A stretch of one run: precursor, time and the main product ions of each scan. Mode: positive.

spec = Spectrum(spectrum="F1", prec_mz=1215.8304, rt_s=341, data=[(435.2490, 14), (436.2543, 3), (819.5079, 68), (820.5120, 77), (821.5209, 100), (822.5242, 44), (823.5253, 18), (824.5286, 8), (825.5249, 16), (826.5271, 8), (827.5252, 2), (837.5172, 3), (838.5210, 3), (839.5317, 2)])

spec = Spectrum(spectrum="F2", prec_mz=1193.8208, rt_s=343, data=[(413.2669, 100), (414.2705, 25), (415.2730, 4), (431.2775, 3), (605.3958, 5), (605.8984, 4), (803.5432, 15), (804.5464, 8), (805.5486, 2)])

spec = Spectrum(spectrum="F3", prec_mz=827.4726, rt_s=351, data=[(355.2685, 17), (435.2461, 5), (436.2605, 5), (437.1929, 100), (438.1956, 31), (439.2006, 6)])

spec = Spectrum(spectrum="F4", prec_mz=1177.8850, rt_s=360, data=[(339.2690, 6), (357.2794, 100), (358.2827, 27), (359.2858, 4), (375.2897, 21), (376.2932, 6), (393.3003, 3), (767.5820, 4), (785.5922, 20), (786.5956, 11), (787.5995, 3)])

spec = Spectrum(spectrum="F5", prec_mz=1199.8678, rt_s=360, data=[(415.2824, 100), (416.2859, 27), (417.2888, 4), (433.2929, 13), (434.2963, 3), (807.5736, 19), (808.5769, 11), (809.5798, 3)])

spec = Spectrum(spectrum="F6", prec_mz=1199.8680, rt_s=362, data=[(357.2790, 2), (413.2668, 12), (414.2701, 3), (415.2827, 100), (416.2863, 26), (417.2896, 4), (433.2930, 13), (434.2971, 3), (807.5743, 19), (808.5781, 10), (809.5801, 3)])

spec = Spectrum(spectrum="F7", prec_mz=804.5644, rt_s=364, data=[(355.2643, 3), (357.2798, 14), (358.2832, 4), (410.2583, 4), (410.7595, 2), (411.2657, 3), (413.2669, 100), (414.2706, 26), (415.2819, 34), (416.2852, 6), (433.2921, 4)])

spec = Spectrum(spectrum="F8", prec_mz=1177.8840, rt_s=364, data=[(339.2682, 7), (355.2628, 5), (357.2795, 100), (358.2832, 26), (359.2862, 4), (373.2741, 8), (374.2773, 2), (375.2893, 15), (376.2932, 5), (783.5779, 3), (785.5933, 7), (786.5947, 3)])

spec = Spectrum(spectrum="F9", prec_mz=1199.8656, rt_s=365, data=[(413.2675, 100), (414.2699, 24), (415.2822, 100), (416.2858, 23), (417.2885, 3), (433.2921, 18), (434.3030, 4), (805.5562, 4), (806.5515, 3), (807.5724, 17), (808.5806, 5), (809.5901, 2)])

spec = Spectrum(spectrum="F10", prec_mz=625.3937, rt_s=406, data=[(393.9713, 3), (455.9911, 2), (475.9945, 3), (477.9872, 4), (540.0065, 12), (541.0112, 3), (558.0170, 4), (622.0289, 100), (623.0320, 24)])

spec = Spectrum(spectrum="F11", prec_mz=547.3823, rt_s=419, data=[(121.0285, 2), (397.2331, 1), (415.2128, 2), (451.2755, 1), (547.3832, 100)])

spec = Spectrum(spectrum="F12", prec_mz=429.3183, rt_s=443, data=[(311.2948, 100), (312.2974, 23), (429.3212, 85)])

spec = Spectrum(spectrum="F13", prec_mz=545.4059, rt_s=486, data=[(545.3996, 100)])

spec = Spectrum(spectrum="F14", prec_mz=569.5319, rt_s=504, data=[(113.0827, 8), (121.0713, 6), (311.2913, 6), (317.2492, 7), (551.5169, 12), (552.5262, 9), (566.6226, 9), (569.5337, 100)])

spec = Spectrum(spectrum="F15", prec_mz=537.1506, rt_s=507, data=[(73.0479, 21), (184.8886, 10), (223.0633, 59), (224.0652, 15), (225.0429, 39), (227.0320, 10), (266.9987, 56), (268.0007, 11), (281.0501, 28), (282.0524, 12), (282.2810, 18), (285.0099, 75), (286.0089, 19), (299.0617, 56), (300.0640, 14), (355.0715, 100), (356.0706, 40), (357.0669, 25), (363.1756, 11), (371.1027, 25), (372.1006, 9), (497.2861, 14)])

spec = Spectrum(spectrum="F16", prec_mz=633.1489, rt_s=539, data=[(223.0666, 6), (225.0550, 3), (268.9985, 2), (281.0473, 3), (283.2618, 3), (285.0086, 2), (286.0068, 4), (287.0107, 4), (299.0660, 5), (300.0601, 2), (301.0623, 3), (302.0592, 2), (311.2922, 2), (355.0690, 9), (356.0699, 5), (357.0677, 12), (358.0694, 5), (360.0322, 2), (361.0240, 3), (371.0966, 2), (373.0956, 2), (633.1514, 100)])

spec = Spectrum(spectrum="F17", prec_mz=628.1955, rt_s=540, data=[(73.0467, 5), (167.0557, 7), (223.0641, 35), (224.0646, 9), (225.0428, 21), (266.9992, 13), (281.0517, 16), (285.0107, 27), (286.0117, 7), (287.0068, 6), (297.0821, 7), (299.0630, 31), (300.0636, 10), (301.0629, 6), (341.0190, 11), (355.0702, 100), (356.0708, 24), (357.0695, 20), (359.0292, 19), (371.1031, 19), (372.1030, 7), (429.0864, 8)])

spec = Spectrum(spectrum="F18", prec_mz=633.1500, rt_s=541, data=[(73.0478, 2), (223.0636, 8), (224.0653, 3), (225.0497, 5), (267.0048, 3), (283.2626, 2), (285.0100, 4), (287.0069, 4), (299.0670, 6), (300.0613, 3), (301.0625, 4), (341.0222, 2), (355.0701, 7), (356.0682, 9), (357.0678, 12), (358.0680, 6), (359.0289, 2), (360.0322, 3), (361.0274, 3), (373.0995, 4), (431.0911, 2), (633.1513, 100)])

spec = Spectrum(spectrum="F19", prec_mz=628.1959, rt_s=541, data=[(73.0465, 6), (167.0565, 8), (207.0324, 10), (223.0640, 48), (224.0631, 11), (225.0433, 23), (266.9998, 19), (281.0519, 18), (285.0097, 35), (286.0110, 10), (299.0627, 35), (300.0598, 9), (341.0179, 15), (355.0702, 100), (356.0705, 31), (357.0669, 23), (359.0281, 19), (360.0298, 6), (371.0986, 23), (372.1021, 6), (373.0787, 6), (429.0871, 13)])

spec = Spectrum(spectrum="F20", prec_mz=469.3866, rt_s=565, data=[(80.9464, 6), (284.8109, 5), (469.3867, 100)])

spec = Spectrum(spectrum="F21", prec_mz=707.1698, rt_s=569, data=[(73.0474, 2), (149.0443, 2), (223.0645, 2), (225.0617, 2), (285.0082, 3), (299.0641, 4), (300.0623, 3), (301.0656, 3), (343.0179, 3), (355.0697, 7), (356.0686, 3), (357.0713, 5), (358.0708, 2), (359.0269, 2), (361.0250, 3), (362.0297, 2), (371.1040, 2), (372.1016, 2), (373.1009, 3), (430.0941, 2), (431.0834, 2), (707.1680, 100)])

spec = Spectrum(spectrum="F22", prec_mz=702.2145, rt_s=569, data=[(149.0451, 13), (167.0559, 7), (223.0638, 45), (224.0640, 9), (225.0445, 16), (266.9998, 16), (281.0513, 18), (285.0105, 30), (297.0845, 12), (299.0626, 39), (300.0623, 11), (341.0197, 29), (355.0696, 100), (356.0711, 36), (357.0674, 21), (359.0288, 36), (360.0285, 12), (361.0290, 8), (371.1032, 28), (372.1008, 11), (429.0892, 30), (430.0865, 14)])

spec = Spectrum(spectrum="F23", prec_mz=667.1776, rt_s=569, data=[(73.0470, 12), (149.0451, 17), (167.0563, 13), (207.0338, 10), (221.0831, 16), (225.0440, 34), (239.0963, 19), (281.0513, 12), (283.2654, 9), (285.0115, 20), (299.0622, 18), (311.2949, 47), (341.0182, 55), (342.0185, 18), (343.0114, 9), (355.0706, 33), (356.0714, 11), (359.0302, 100), (360.0303, 30), (361.0288, 18), (429.0914, 35), (430.0871, 21)])

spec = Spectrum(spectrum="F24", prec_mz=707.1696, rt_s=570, data=[(223.0653, 6), (224.0662, 2), (225.0445, 3), (281.0518, 2), (283.0494, 2), (285.0108, 3), (286.0093, 2), (287.0091, 2), (299.0637, 5), (300.0654, 5), (301.0587, 2), (342.0197, 2), (355.0719, 9), (356.0712, 7), (357.0706, 11), (358.0699, 3), (359.0276, 2), (361.0277, 4), (371.1021, 2), (373.0963, 2), (431.0887, 2), (707.1689, 100)])

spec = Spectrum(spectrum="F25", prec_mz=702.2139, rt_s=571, data=[(223.0632, 45), (224.0623, 8), (225.0448, 20), (266.9989, 11), (281.0518, 20), (285.0101, 26), (286.0104, 8), (297.0805, 11), (299.0634, 33), (300.0619, 10), (301.0577, 8), (341.0208, 13), (355.0697, 100), (356.0702, 35), (357.0682, 19), (359.0293, 38), (360.0331, 13), (361.0271, 8), (371.1016, 24), (372.1019, 9), (373.0986, 7), (429.0911, 25)])

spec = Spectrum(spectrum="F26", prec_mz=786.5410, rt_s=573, data=[(184.0747, 13), (284.8192, 14), (342.7786, 5), (786.5364, 100)])

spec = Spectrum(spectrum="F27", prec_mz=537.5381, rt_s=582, data=[(73.0480, 4), (80.9497, 7), (254.2478, 3), (256.2617, 6), (281.2963, 18), (282.2808, 100), (283.2834, 14), (284.8203, 3), (299.3082, 19), (318.7942, 6), (363.1720, 5), (365.1721, 4)])

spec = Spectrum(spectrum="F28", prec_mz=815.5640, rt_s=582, data=[(117.0898, 8), (190.9068, 5), (815.5615, 100)])

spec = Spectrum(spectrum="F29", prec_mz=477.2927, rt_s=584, data=[(140.0692, 4), (147.1163, 10), (251.0473, 3), (253.0426, 100), (254.0455, 13), (271.0516, 7), (309.1038, 61), (310.1065, 16), (327.1163, 3), (365.1662, 30), (366.1713, 12), (367.1802, 3), (383.1799, 3), (421.2217, 3), (461.2733, 5), (474.3483, 4), (475.3516, 4)])

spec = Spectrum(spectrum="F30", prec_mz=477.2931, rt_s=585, data=[(80.9492, 4), (137.0098, 5), (147.1162, 4), (153.0682, 5), (177.0112, 4), (184.8922, 4), (251.0452, 8), (253.0422, 100), (254.0480, 10), (271.0536, 8), (298.3386, 5), (307.1189, 6), (309.1063, 63), (310.1091, 13), (363.1693, 6), (365.1656, 22), (366.1701, 11), (475.4144, 4)])

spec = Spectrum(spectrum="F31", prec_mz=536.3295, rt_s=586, data=[(223.0655, 6), (253.0447, 28), (281.2951, 11), (282.2797, 100), (283.2869, 26), (285.0135, 5), (299.3063, 24), (309.1058, 65), (310.1117, 14), (318.7971, 4), (336.8014, 4), (355.0671, 6), (363.1698, 5), (365.1698, 70), (366.1705, 24), (383.1824, 5), (421.2332, 12), (422.2325, 6), (497.2751, 4), (499.2792, 31)])

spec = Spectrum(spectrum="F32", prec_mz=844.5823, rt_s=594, data=[(186.1252, 6), (587.5424, 11), (844.5798, 100)])

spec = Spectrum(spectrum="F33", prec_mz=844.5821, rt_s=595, data=[(342.7773, 5), (587.5537, 9), (588.5490, 6), (589.5361, 4), (782.2053, 6), (784.1791, 4), (844.5795, 100)])

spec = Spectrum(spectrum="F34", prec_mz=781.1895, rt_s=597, data=[(73.0460, 3), (223.0637, 4), (224.0642, 3), (225.0430, 3), (281.0522, 5), (285.0100, 4), (286.0116, 4), (299.0634, 7), (300.0644, 4), (301.0609, 4), (355.0700, 15), (356.0719, 12), (357.0684, 20), (358.0662, 4), (359.0306, 7), (360.0281, 6), (361.0284, 6), (371.1000, 4), (372.1031, 3), (373.0982, 4), (431.0871, 4), (781.1896, 100)])

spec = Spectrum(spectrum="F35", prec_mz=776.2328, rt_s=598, data=[(149.0456, 8), (223.0641, 31), (225.0447, 8), (266.9972, 9), (281.0513, 23), (285.0110, 17), (297.0846, 15), (299.0635, 41), (300.0655, 11), (341.0181, 14), (355.0703, 100), (356.0690, 36), (357.0674, 16), (359.0293, 35), (360.0274, 9), (361.0254, 10), (371.1015, 29), (372.1017, 9), (373.0914, 9), (429.0905, 25), (430.0910, 8), (445.1219, 9)])

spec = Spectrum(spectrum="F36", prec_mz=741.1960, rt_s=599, data=[(147.0660, 21), (149.0451, 38), (167.0553, 30), (221.0836, 21), (225.0433, 17), (239.0966, 18), (281.0519, 45), (282.0496, 10), (285.0086, 9), (299.0619, 100), (300.0584, 21), (301.0604, 13), (341.0189, 19), (344.9688, 11), (355.0718, 19), (356.0688, 9), (359.0285, 56), (360.0297, 16), (361.0262, 13), (415.0383, 29), (416.0367, 9), (429.0815, 9)])

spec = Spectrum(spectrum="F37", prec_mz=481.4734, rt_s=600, data=[(184.8916, 4), (225.2349, 8), (226.2177, 90), (227.2210, 24), (243.2435, 19), (244.2486, 4), (254.2535, 9), (281.2970, 14), (282.2807, 100), (283.2822, 27), (299.3108, 9), (479.2148, 4), (481.4726, 4)])

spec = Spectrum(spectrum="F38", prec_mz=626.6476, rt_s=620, data=[(190.9020, 9), (223.0694, 4), (283.2632, 6), (289.9383, 4), (329.9620, 4), (352.9613, 4), (355.0795, 4), (395.9734, 4), (413.9806, 5), (456.9845, 6), (458.0004, 6), (477.0045, 4), (477.9976, 4), (478.9853, 8), (540.0125, 7), (541.0110, 19), (542.0150, 8), (559.0234, 6), (623.0319, 100), (623.5320, 4), (624.0338, 73), (625.0284, 8)])

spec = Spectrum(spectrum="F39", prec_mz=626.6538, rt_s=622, data=[(190.9020, 5), (223.0634, 4), (283.2577, 3), (299.0628, 3), (353.9491, 4), (354.9538, 3), (356.0720, 3), (393.9693, 5), (416.9701, 5), (456.9933, 5), (476.0002, 3), (476.9934, 4), (477.9930, 9), (478.9911, 5), (541.0103, 17), (542.0177, 7), (558.0077, 3), (559.0131, 7), (622.0265, 5), (623.0350, 100), (624.0320, 88), (625.0443, 9)])

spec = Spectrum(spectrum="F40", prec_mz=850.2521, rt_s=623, data=[(149.0456, 8), (223.0639, 23), (266.9982, 10), (281.0504, 10), (282.0490, 6), (285.0108, 9), (297.0818, 10), (299.0622, 25), (300.0716, 7), (341.0186, 17), (355.0705, 100), (356.0715, 41), (357.0706, 27), (359.0299, 23), (360.0321, 12), (371.1026, 45), (372.1021, 16), (429.0896, 20), (430.0903, 8), (431.0856, 7), (445.1181, 17), (503.1090, 7)])

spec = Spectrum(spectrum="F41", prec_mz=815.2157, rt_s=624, data=[(147.0686, 7), (149.0444, 24), (167.0550, 9), (221.0851, 30), (225.0423, 13), (239.0970, 31), (240.1000, 11), (267.0020, 9), (281.0539, 22), (282.0554, 11), (285.0139, 20), (299.0623, 40), (300.0598, 17), (301.0594, 9), (341.0210, 12), (355.0707, 100), (356.0686, 41), (357.0676, 17), (359.0259, 21), (400.9895, 7), (415.0404, 19), (429.0840, 7)])

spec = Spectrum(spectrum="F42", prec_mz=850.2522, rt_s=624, data=[(149.0452, 7), (223.0631, 21), (266.9996, 8), (281.0506, 13), (285.0105, 17), (297.0835, 10), (299.0620, 31), (300.0629, 7), (341.0168, 14), (355.0708, 100), (356.0725, 32), (357.0684, 18), (359.0295, 29), (360.0328, 11), (371.1021, 37), (372.1029, 12), (373.0929, 10), (415.0350, 6), (429.0887, 30), (430.0909, 10), (431.0872, 7), (445.1216, 13)])

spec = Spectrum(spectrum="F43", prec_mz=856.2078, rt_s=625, data=[(223.0638, 12), (225.0587, 11), (266.9998, 12), (285.0093, 19), (299.0634, 19), (300.0652, 8), (301.0608, 14), (342.0183, 8), (343.0218, 7), (355.0717, 41), (356.0716, 35), (357.0702, 42), (358.0686, 30), (359.0319, 9), (360.0275, 10), (371.1058, 14), (372.1023, 10), (373.0971, 18), (429.0904, 8), (430.0881, 10), (431.0883, 13), (856.2072, 100)])

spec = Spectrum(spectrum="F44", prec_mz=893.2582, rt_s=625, data=[(149.0486, 8), (167.0561, 7), (221.0853, 7), (223.0630, 13), (225.0423, 9), (239.0952, 8), (281.0510, 11), (297.0859, 6), (299.0612, 24), (301.0630, 6), (341.0198, 10), (355.0704, 100), (356.0716, 31), (357.0703, 18), (359.0288, 24), (360.0274, 7), (371.1002, 23), (372.1026, 8), (373.0966, 7), (415.0387, 7), (429.0898, 18), (430.0910, 9)])

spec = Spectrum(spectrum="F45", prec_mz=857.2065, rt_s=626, data=[(190.9044, 7), (223.0620, 5), (225.0609, 5), (267.0057, 4), (283.0441, 6), (285.0119, 5), (299.0656, 5), (300.0640, 5), (301.0601, 7), (302.0627, 4), (355.0702, 13), (356.0743, 16), (357.0664, 21), (358.0697, 10), (359.0311, 7), (361.0286, 13), (362.0236, 5), (372.1063, 7), (373.0966, 5), (431.0902, 5), (855.2050, 100), (857.2092, 82)])

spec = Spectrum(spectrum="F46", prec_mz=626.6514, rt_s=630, data=[(146.9112, 3), (190.9034, 6), (299.0618, 4), (329.9554, 3), (355.0676, 6), (356.0650, 4), (413.9730, 4), (456.9897, 4), (476.9945, 4), (477.9991, 5), (478.9948, 6), (479.9955, 3), (540.0216, 3), (541.0092, 23), (542.0062, 12), (560.0098, 4), (623.0320, 100), (624.0350, 71), (625.0303, 12)])

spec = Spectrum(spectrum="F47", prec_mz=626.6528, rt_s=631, data=[(190.9014, 7), (289.9437, 4), (371.9664, 4), (393.9717, 5), (414.9872, 4), (415.9776, 4), (456.9984, 5), (475.9968, 4), (476.9949, 3), (477.9908, 3), (478.9890, 3), (479.9973, 3), (495.9988, 3), (540.0150, 5), (541.0102, 14), (542.0113, 9), (559.0189, 3), (560.0236, 7), (622.0238, 4), (623.0308, 100), (624.0328, 55), (625.0370, 6)])

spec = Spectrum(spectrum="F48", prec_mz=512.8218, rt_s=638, data=[(226.2199, 10), (253.2643, 23), (254.2481, 92), (255.2504, 54), (271.2740, 19), (272.2786, 6), (280.8695, 6), (281.2968, 15), (282.2810, 100), (283.2879, 26), (284.2865, 6), (299.3040, 10), (300.3145, 8), (310.3114, 17), (311.3178, 11), (318.7929, 19), (336.8045, 12), (363.7856, 4), (381.7975, 5), (408.7791, 7), (426.8022, 4), (444.8046, 5)])

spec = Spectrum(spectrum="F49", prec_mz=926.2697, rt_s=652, data=[(223.0638, 18), (239.0950, 8), (266.9984, 8), (281.0504, 11), (285.0121, 12), (297.0831, 11), (299.0627, 29), (341.0180, 13), (355.0707, 100), (356.0705, 36), (357.0678, 20), (358.0679, 7), (359.0293, 29), (360.0274, 8), (371.1012, 44), (372.1028, 16), (373.0948, 9), (429.0900, 31), (430.0893, 17), (431.0863, 11), (445.1187, 17), (446.1216, 6)])

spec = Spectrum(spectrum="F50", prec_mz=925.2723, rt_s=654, data=[(223.0645, 19), (266.9995, 7), (281.0497, 15), (285.0101, 16), (297.0845, 7), (299.0627, 26), (300.0631, 7), (341.0184, 11), (355.0708, 100), (356.0709, 37), (357.0689, 26), (359.0296, 25), (360.0295, 8), (361.0287, 7), (371.1010, 44), (372.1037, 20), (373.0959, 13), (429.0904, 33), (430.0900, 12), (431.0889, 9), (445.1182, 18), (446.1211, 6)])

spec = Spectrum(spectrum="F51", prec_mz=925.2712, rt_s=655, data=[(73.0479, 11), (223.0647, 20), (281.0506, 20), (285.0107, 15), (286.0110, 9), (297.0854, 12), (299.0630, 46), (341.0171, 13), (355.0712, 100), (356.0720, 43), (357.0690, 18), (359.0289, 26), (360.0328, 10), (371.0999, 43), (372.1006, 19), (373.0975, 17), (415.0388, 11), (429.0892, 40), (430.0909, 20), (431.0838, 15), (445.1168, 18), (922.0103, 20)])

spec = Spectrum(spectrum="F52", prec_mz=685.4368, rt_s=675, data=[(685.4370, 100)])

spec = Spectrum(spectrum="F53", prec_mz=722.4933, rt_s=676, data=[(495.2673, 11), (496.2703, 4), (551.3293, 11), (552.3290, 6), (607.3895, 11), (608.4019, 4), (663.4536, 8), (664.4532, 4), (685.4368, 100), (686.4402, 28), (703.4436, 2)])

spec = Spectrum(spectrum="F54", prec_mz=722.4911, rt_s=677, data=[(439.2095, 3), (495.2683, 13), (496.2678, 4), (551.3300, 11), (552.3296, 5), (607.3939, 8), (608.3983, 5), (663.4494, 11), (664.4549, 5), (685.4364, 100), (686.4381, 32), (687.4476, 3)])

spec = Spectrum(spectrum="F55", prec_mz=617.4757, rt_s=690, data=[(80.9486, 3), (223.0631, 3), (292.9232, 2), (353.9515, 2), (393.9648, 4), (413.9740, 5), (415.9702, 2), (455.9918, 4), (475.9922, 6), (477.9913, 13), (540.0107, 24), (558.0151, 6), (559.5172, 100), (560.5239, 34), (561.5193, 8), (615.4213, 3), (615.5790, 8)])

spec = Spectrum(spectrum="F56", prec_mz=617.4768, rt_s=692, data=[(289.9414, 3), (291.9326, 3), (292.9341, 4), (393.9758, 9), (411.9773, 4), (475.9860, 4), (477.9894, 9), (540.0084, 34), (558.0159, 13), (559.5175, 100), (560.5181, 24), (561.5161, 5), (615.5853, 16)])

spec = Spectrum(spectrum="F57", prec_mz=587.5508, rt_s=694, data=[(80.9497, 5), (587.5515, 100)])

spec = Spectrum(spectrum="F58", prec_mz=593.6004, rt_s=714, data=[(90.9778, 3), (158.9642, 2), (282.2776, 4), (309.3249, 20), (310.3109, 100), (311.3151, 22), (312.3191, 4), (327.3369, 27), (328.3398, 10), (576.5762, 2), (590.4268, 2), (593.5943, 8)])

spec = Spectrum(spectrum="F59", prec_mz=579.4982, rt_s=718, data=[(90.9763, 4), (107.9653, 4), (216.9252, 11), (576.4083, 4), (577.3529, 5), (577.3847, 11), (579.4955, 100)])

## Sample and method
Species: Acinonyx jubatus
Acquired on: maXis
Treatment: Special Beef diet
Material: feces
Health: healthy
Data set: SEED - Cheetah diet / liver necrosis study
